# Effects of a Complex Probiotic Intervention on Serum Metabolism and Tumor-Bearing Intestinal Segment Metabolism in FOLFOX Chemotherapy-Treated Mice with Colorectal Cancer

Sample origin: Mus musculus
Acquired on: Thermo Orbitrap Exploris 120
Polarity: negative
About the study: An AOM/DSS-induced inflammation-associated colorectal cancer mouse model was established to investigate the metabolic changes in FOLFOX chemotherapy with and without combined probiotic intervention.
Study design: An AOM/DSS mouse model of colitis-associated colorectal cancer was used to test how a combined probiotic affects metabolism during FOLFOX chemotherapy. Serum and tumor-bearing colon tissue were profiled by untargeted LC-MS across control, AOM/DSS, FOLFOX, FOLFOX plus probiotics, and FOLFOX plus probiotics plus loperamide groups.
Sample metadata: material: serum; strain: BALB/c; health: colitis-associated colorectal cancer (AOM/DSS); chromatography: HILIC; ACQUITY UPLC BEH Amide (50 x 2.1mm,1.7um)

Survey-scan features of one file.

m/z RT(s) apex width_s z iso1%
219.045 166 1.3e5 3 - -
572.125 166 1.1e5 3 - -
234.975 166 1.0e5 40 - -
469.055 166 8.1e4 3 - -
545.040 166 7.8e4 3 - -
381.083 166 7.1e4 2 - -
409.033 166 5.2e4 3 - -
349.050 166 4.0e4 3 - -
395.116 166 3.3e4 3 - -
179.021 167 4.3e5 3 - -
229.118 167 4.0e5 3 - -
188.082 167 2.5e5 13 - -
142.050 167 2.0e5 3 - -
264.034 167 1.9e5 5 - -
422.023 167 1.5e5 4 - -
339.091 167 1.5e5 4 - -
259.129 167 1.3e5 3 - -
414.234 167 1.3e5 3 - -
144.066 167 1.2e5 3 - -
296.097 167 1.2e5 3 - -
159.040 167 1.2e5 9 - -
133.050 167 8.8e4 3 - -
519.999 167 8.5e4 3 - -
504.025 167 6.1e4 2 - -
485.029 167 5.4e4 4 - -
126.905 167 5.3e4 7 - -
280.008 167 3.7e4 4 - -
96.020 168 7.3e5 5 - -
183.028 168 6.1e5 5 - -
130.050 168 4.8e5 3 - -
322.113 168 1.8e5 4 - -
112.015 168 1.2e5 5 - -
282.100 168 1.1e5 5 - -
282.082 168 1.0e5 4 - -
127.026 168 9.3e4 4 - -
192.029 168 8.1e4 5 - -
140.023 168 7.8e4 3 - -
226.057 168 7.7e4 3 - -
163.061 168 6.4e4 6 - -
383.993 168 6.3e4 5 - -
375.068 168 5.0e4 5 - -
300.066 168 4.8e4 5 - -
310.150 168 1.2e6 4 1 14
90.027 168 9.7e5 3 - -
278.087 168 7.4e5 5 1 10
267.082 168 7.2e5 4 1 14
129.030 168 6.4e5 5 - -
243.098 168 4.9e5 3 - -
283.097 168 4.7e5 5 - -
117.019 168 4.5e5 11 - -
299.005 168 3.5e5 5 - -
285.070 168 3.4e5 3 2 36
285.100 168 3.1e5 6 - -
253.055 168 2.6e5 4 - -
383.145 168 2.4e5 3 - -
115.003 168 2.4e5 6 - -
169.061 168 2.3e5 7 - -
156.052 168 2.3e5 5 - -
196.061 168 2.1e5 2 - -
155.045 168 2.1e5 11 - -
385.114 168 1.5e5 3 - -
362.094 168 1.4e5 4 - -
313.168 168 1.4e5 5 - -
463.091 168 1.4e5 5 - -
130.998 168 1.4e5 5 - -
89.020 168 1.2e5 3 - -
236.104 168 1.2e5 5 - -
299.097 168 1.2e5 4 - -
267.072 168 1.2e5 9 - -
202.026 168 1.2e5 27 - -
243.048 168 1.1e5 11 - -
229.144 168 1.0e5 4 - -
321.079 168 1.0e5 5 - -
102.019 168 1.0e5 5 - -
459.295 168 9.8e4 9 - -
293.048 168 9.7e4 8 - -
349.124 168 9.7e4 5 - -
101.019 168 9.6e4 9 - -
422.113 168 9.5e4 5 - -
153.016 168 9.1e4 3 - -
461.310 168 8.9e4 10 - -
111.031 168 8.9e4 5 - -
187.072 168 8.1e4 3 - -
81.034 168 7.9e4 4 - -
161.008 168 7.3e4 8 - -
261.058 168 7.2e4 5 - -
314.979 168 7.1e4 4 - -
191.055 168 6.7e4 6 - -
137.024 168 6.3e4 8 - -
305.022 168 6.0e4 5 - -
258.981 168 5.8e4 7 - -
246.073 168 5.7e4 5 - -
238.993 168 5.5e4 3 - -
151.006 168 5.4e4 3 - -
311.166 168 5.2e4 3 - -
286.016 168 4.8e4 3 - -
137.986 168 4.5e4 7 - -
147.946 168 4.3e4 25 - -
268.235 168 4.1e4 7 - -
546.170 169 1.6e6 5 - -
125.024 169 8.9e5 9 - -
324.092 169 6.7e5 11 - -
87.020 169 5.9e5 4 - -
309.092 169 5.4e5 5 1 17
82.029 169 5.3e5 6 - -
281.087 169 3.9e5 6 - -
225.061 169 3.0e5 6 - -
268.066 169 2.9e5 4 - -
99.008 169 2.9e5 6 - -
91.028 169 2.6e5 10 - -
205.052 169 2.5e5 11 - -
195.050 169 2.0e5 11 - -
116.928 169 2.0e5 11 - -
381.007 169 2.0e5 4 - -
155.001 169 1.9e5 45 - -
89.020 169 1.7e5 10 - -
86.024 169 1.5e5 7 - -
401.074 169 1.5e5 3 - -
208.028 169 1.4e5 7 - -
72.993 169 1.4e5 5 - -
435.295 169 1.3e5 9 - -
337.053 169 1.1e5 5 - -
261.046 169 1.0e5 5 - -
163.006 169 1.0e5 4 - -
133.014 169 9.6e4 12 - -
297.082 169 9.5e4 5 - -
366.137 169 9.4e4 11 - -
452.081 169 9.4e4 5 - -
210.016 169 9.2e4 11 - -
335.109 169 8.6e4 10 - -
251.095 169 8.6e4 11 - -
352.124 169 8.0e4 9 - -
229.002 169 7.9e4 4 - -
495.033 169 7.5e4 4 - -
235.072 169 6.9e4 4 - -
114.019 169 6.7e4 5 - -
152.002 169 6.2e4 6 - -
395.097 169 6.1e4 10 - -
320.985 169 6.1e4 4 - -
461.126 169 5.8e4 5 - -
91.776 169 5.6e4 4 - -
218.998 169 4.9e4 6 - -
311.294 169 4.9e4 5 - -
89.030 169 4.0e4 3 - -
157.994 169 3.7e4 6 - -
203.028 169 3.5e4 5 - -
193.035 170 5.9e5 9 - -
254.015 170 3.1e5 3 - -
473.238 170 2.7e5 5 - -
283.028 170 2.6e5 7 - -
307.083 170 2.5e5 5 - -
333.006 170 2.4e5 3 - -
550.313 170 2.0e5 3 - -
283.067 170 1.9e5 12 - -
127.022 170 1.9e5 6 - -
325.160 170 1.7e5 3 - -
88.004 170 1.6e5 5 - -
89.027 170 1.4e5 5 - -
314.063 170 1.4e5 6 - -
147.066 170 1.3e5 2 - -
357.108 170 1.2e5 3 - -
162.022 170 1.2e5 3 - -
220.995 170 1.2e5 16 - -
223.019 170 1.1e5 5 - -
449.107 170 7.7e4 4 - -
282.032 170 7.7e4 7 - -
396.981 170 7.5e4 4 - -
463.326 170 7.3e4 3 - -
264.071 170 6.7e4 5 - -
478.984 170 6.7e4 5 - -
509.037 170 6.3e4 3 - -
158.988 170 5.7e4 6 - -
88.012 170 5.4e4 3 - -
105.037 170 4.1e5 8 - -
306.032 170 3.3e5 3 - -
230.046 170 2.9e5 3 - -
191.019 170 2.3e5 14 - -
150.039 170 2.0e5 3 - -
75.008 170 1.8e5 20 - -
311.060 170 1.7e5 5 - -
219.076 170 1.6e5 3 - -
174.992 170 1.2e5 11 - -
388.034 170 1.1e5 2 - -
265.068 170 1.0e5 5 - -
160.061 170 9.6e4 5 - -
302.072 170 9.6e4 6 - -
100.040 170 8.3e4 11 - -
186.076 170 7.7e4 3 - -
260.076 170 7.3e4 5 - -
204.055 170 7.1e4 5 - -
306.086 170 6.9e4 4 - -
298.993 170 5.9e4 5 - -
281.257 170 5.6e4 3 - -
201.025 171 9.2e5 34 - -
179.107 171 2.1e5 3 - -
223.097 171 1.7e5 3 - -
257.238 171 1.2e5 63 - -
157.025 171 9.7e4 5 - -
245.059 171 8.3e4 11 - -
219.006 171 6.7e4 12 - -
90.009 171 4.9e4 7 - -
275.070 171 4.6e4 7 - -
417.999 172 2.7e5 5 - -
180.999 172 2.5e5 7 - -
225.087 172 2.0e5 3 - -
203.022 172 1.4e5 31 - -
84.951 172 6.9e4 11 - -
93.045 172 3.9e5 3 - -
771.059 172 3.6e5 3 1 28
278.980 172 3.6e5 5 - -
387.106 172 2.3e5 5 - -
147.029 172 1.4e5 11 - -
367.064 172 1.2e5 5 - -
381.083 172 8.5e4 6 - -
212.034 172 8.0e4 4 - -
999.106 173 1.4e6 3 1 43
235.081 173 4.3e5 3 - -
896.072 173 3.1e5 3 1 35
1021.085 173 3.0e5 3 - -
199.071 173 3.0e5 10 - -
1037.058 173 2.2e5 3 - -
1146.101 173 2.2e5 3 - -
474.107 173 1.6e5 3 - -
789.028 173 1.5e5 3 - -
81.953 173 1.3e5 5 - -
331.011 173 1.3e5 3 - -
914.041 173 1.3e5 3 - -
1039.058 173 1.1e5 3 - -
307.045 173 1.1e5 3 - -
617.132 173 8.5e4 3 - -
233.056 173 6.8e4 3 - -
188.056 173 4.7e4 12 - -
537.003 174 3.6e5 3 - -
242.077 174 2.5e5 3 - -
912.044 174 2.2e5 3 - -
266.018 174 2.1e5 4 - -
305.247 174 1.7e5 35 - -
307.138 174 1.3e5 3 - -
1023.084 174 1.1e5 3 - -
1148.100 174 1.1e5 3 - -
276.090 174 9.8e4 4 - -
648.039 174 9.0e4 3 - -
664.015 174 7.0e4 3 - -
125.006 174 1.6e6 5 - -
332.078 174 1.3e6 3 2 38
492.118 174 9.5e5 5 1 19
125.004 174 6.9e5 5 - -
286.059 174 6.7e5 4 1 11
403.101 174 5.5e5 6 1 15
211.038 174 5.3e5 3 - -
555.153 174 5.1e5 5 1 19
411.982 174 4.8e5 5 - -
491.122 174 2.5e5 4 - -
554.156 174 2.5e5 5 - -
543.015 174 2.1e5 4 - -
934.024 174 2.0e5 2 - -
295.227 174 1.6e5 66 - -
106.980 174 1.4e5 5 - -
122.975 174 1.4e5 13 - -
288.973 174 1.4e5 5 - -
173.081 174 1.2e5 4 - -
154.017 174 1.1e5 3 - -
269.077 174 6.3e4 5 - -
199.133 174 5.0e4 6 - -
181.028 175 1.6e6 3 - -
95.013 175 1.4e6 4 1 5
286.977 175 8.8e5 3 - -
281.995 175 7.5e5 5 - -
83.013 175 6.9e5 4 - -
274.140 175 5.0e5 2 - -
73.029 175 4.7e5 11 - -
484.132 175 4.3e5 3 - -
227.128 175 2.9e5 3 - -
255.071 175 2.1e5 4 - -
364.090 175 2.0e5 6 - -
272.998 175 2.0e5 3 - -
99.045 175 2.0e5 4 - -
185.056 175 1.8e5 5 - -
338.011 175 1.7e5 6 - -
235.973 175 1.6e5 36 - -
428.991 175 1.5e5 5 - -
464.106 175 1.4e5 5 - -
82.954 175 1.3e5 13 - -
284.043 175 1.1e5 6 - -
222.061 175 1.0e5 11 - -
328.235 175 8.9e4 25 - -
270.251 175 8.4e4 5 - -
128.007 175 8.3e4 4 - -
325.183 175 7.6e4 12 - -
165.040 175 5.5e4 14 - -
247.012 175 4.6e4 5 - -
546.170 176 1.4e6 4 - -
326.108 176 9.3e5 3 - -
221.066 176 8.3e5 10 1 9
206.010 176 5.6e5 3 - -
695.173 176 4.7e5 3 - -
183.034 176 4.0e5 4 - -
103.003 176 3.2e5 5 - -
97.029 176 3.1e5 4 - -
116.035 176 3.0e5 3 - -
115.040 176 2.9e5 10 - -
299.005 176 2.8e5 3 - -
173.056 176 2.7e5 9 - -
268.066 176 2.6e5 3 - -
363.998 176 2.5e5 3 - -
105.019 176 2.4e5 3 - -
267.082 176 2.2e5 3 - -
172.061 176 2.1e5 7 - -
309.063 176 1.9e5 4 - -
202.071 176 1.9e5 5 - -
333.057 176 1.8e5 3 - -
321.066 176 1.5e5 3 - -
357.108 176 1.1e5 3 - -
163.024 176 1.1e5 10 - -
86.032 176 9.9e4 9 - -
81.034 176 9.6e4 3 - -
261.045 176 8.9e4 3 - -
253.055 176 8.8e4 6 - -
461.975 176 8.4e4 3 - -
158.045 176 8.0e4 7 - -
463.326 176 7.6e4 3 - -
204.087 176 7.5e4 5 - -
261.058 176 7.4e4 3 - -
91.776 176 6.6e4 7 - -
218.005 176 3.0e5 19 - -
326.144 176 3.0e5 3 - -
226.082 176 2.1e5 6 - -
304.150 176 1.8e5 3 - -
221.983 176 1.5e5 7 - -
183.028 176 1.3e5 4 - -
223.019 176 9.9e4 2 - -
199.010 176 9.5e4 5 - -
381.007 176 9.1e4 3 - -
134.046 176 7.7e4 3 - -
683.099 176 5.5e4 18 - -
208.984 177 4.7e5 4 - -
307.263 177 5.2e4 13 - -
245.113 178 4.5e5 3 - -
210.038 178 3.9e5 3 - -
286.023 178 3.4e5 3 - -
323.134 178 1.8e5 3 - -
452.081 178 1.7e5 3 - -
102.056 178 1.6e5 4 - -
119.976 178 1.6e5 5 - -
216.062 178 1.2e5 3 - -
402.088 178 1.2e5 3 - -
314.064 178 1.1e5 6 - -
302.071 178 1.0e5 3 - -
125.900 178 9.3e4 9 - -
373.042 178 4.4e4 3 - -
136.862 178 4.4e4 3 - -
341.082 179 7.8e5 4 1 12
274.060 179 3.6e5 3 - -
325.087 179 3.3e5 4 - -
365.088 179 1.4e5 4 - -
258.082 179 1.1e5 3 - -
398.122 179 8.1e4 3 - -
224.958 179 6.5e4 5 - -
106.041 179 4.8e4 6 - -
413.289 179 4.7e4 14 - -
126.905 179 4.5e4 4 - -
297.279 179 4.0e4 6 - -
299.258 179 3.9e4 4 - -
199.037 179 1.4e6 3 - -
260.022 179 9.5e4 3 - -
335.078 179 8.8e4 5 - -
337.093 179 5.0e4 3 - -
642.090 179 4.7e4 5 - -
766.925 180 5.1e5 3 2 76
736.914 180 4.8e5 3 - -
769.949 180 2.7e5 2 - -
162.939 180 2.5e5 5 - -
768.940 180 1.3e5 3 - -
378.240 180 8.6e4 13 - -
160.061 180 5.1e4 4 - -
255.071 181 7.8e5 3 - -
328.106 181 5.5e5 3 - -
180.066 181 5.1e5 3 1 20
740.440 181 1.5e5 3 - -
154.036 181 9.7e4 2 - -
135.029 181 8.4e4 2 - -
122.024 181 4.4e4 11 - -
271.105 181 1.0e6 3 1 12
253.092 181 9.7e5 4 - -
528.277 181 6.9e5 3 - -
148.043 181 5.9e5 6 - -
244.058 181 5.2e5 4 - -
177.040 181 3.7e5 5 - -
217.022 181 2.9e5 5 - -
188.082 181 2.8e5 6 - -
189.066 181 2.4e5 7 - -
129.019 181 2.2e5 5 - -
303.077 181 2.0e5 5 - -
260.077 181 2.0e5 5 - -
223.081 181 1.8e5 3 - -
218.021 181 1.3e5 5 - -
200.032 181 1.2e5 3 - -
244.082 181 9.8e4 5 - -
279.091 181 9.1e4 5 - -
159.029 181 8.7e4 5 - -
